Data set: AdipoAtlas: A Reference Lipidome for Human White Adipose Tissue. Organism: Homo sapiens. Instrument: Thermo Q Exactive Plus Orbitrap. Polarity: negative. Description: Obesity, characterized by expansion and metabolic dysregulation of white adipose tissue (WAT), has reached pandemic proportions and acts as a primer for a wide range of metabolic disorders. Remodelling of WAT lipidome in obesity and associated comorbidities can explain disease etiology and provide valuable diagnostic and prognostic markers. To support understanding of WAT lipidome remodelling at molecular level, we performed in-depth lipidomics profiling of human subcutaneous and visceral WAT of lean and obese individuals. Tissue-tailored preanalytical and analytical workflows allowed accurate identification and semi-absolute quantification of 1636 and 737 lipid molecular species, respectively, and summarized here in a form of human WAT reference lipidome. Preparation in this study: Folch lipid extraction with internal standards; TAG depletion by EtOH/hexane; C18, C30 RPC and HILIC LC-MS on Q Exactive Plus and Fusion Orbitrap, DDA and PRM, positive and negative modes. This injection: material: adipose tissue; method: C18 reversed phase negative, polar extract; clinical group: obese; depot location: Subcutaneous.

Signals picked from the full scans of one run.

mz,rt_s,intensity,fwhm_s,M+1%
786.843,1339,7.8e4,100,-
116.928,1339,7.6e4,186,-
432.865,1339,6.9e4,107,-
988.757,1339,5.4e4,7,62
574.848,1339,4.0e4,39,-
696.651,1339,3.7e4,7,47
642.836,1339,3.5e4,8,-
998.787,1340,2.2e5,8,59
438.874,1340,3.9e4,116,-
1089.806,1340,3.5e4,9,76
662.644,1343,3.3e4,10,-
134.865,1344,1.1e6,5,-
725.641,1344,2.8e5,10,49
777.642,1344,4.2e4,9,-
666.842,1344,3.9e4,74,-
448.850,1344,3.3e4,92,-
822.628,1345,8.1e4,10,62
650.868,1345,2.2e5,117,-
734.647,1345,5.4e4,10,75
698.622,1346,7.5e5,10,46
776.638,1346,7.6e4,10,-
583.884,1346,4.3e4,58,-
112.983,1348,4.3e4,14,-
854.830,1349,5.0e4,64,-
530.867,1350,5.0e4,92,-
311.934,1352,4.0e4,179,-
640.839,1353,7.9e4,112,-
526.855,1353,5.4e4,91,-
556.874,1353,3.8e4,65,-
708.826,1354,5.7e4,81,-
662.842,1354,4.4e4,34,-
134.865,1354,1.1e6,12,-
390.881,1354,3.5e4,59,-
160.935,1355,4.6e4,97,-
515.896,1355,5.9e4,98,-
506.861,1356,4.4e4,92,-
216.937,1357,5.6e4,5,-
181.976,1357,4.1e4,68,-
356.888,1357,3.5e4,27,-
390.892,1357,1.0e5,128,-
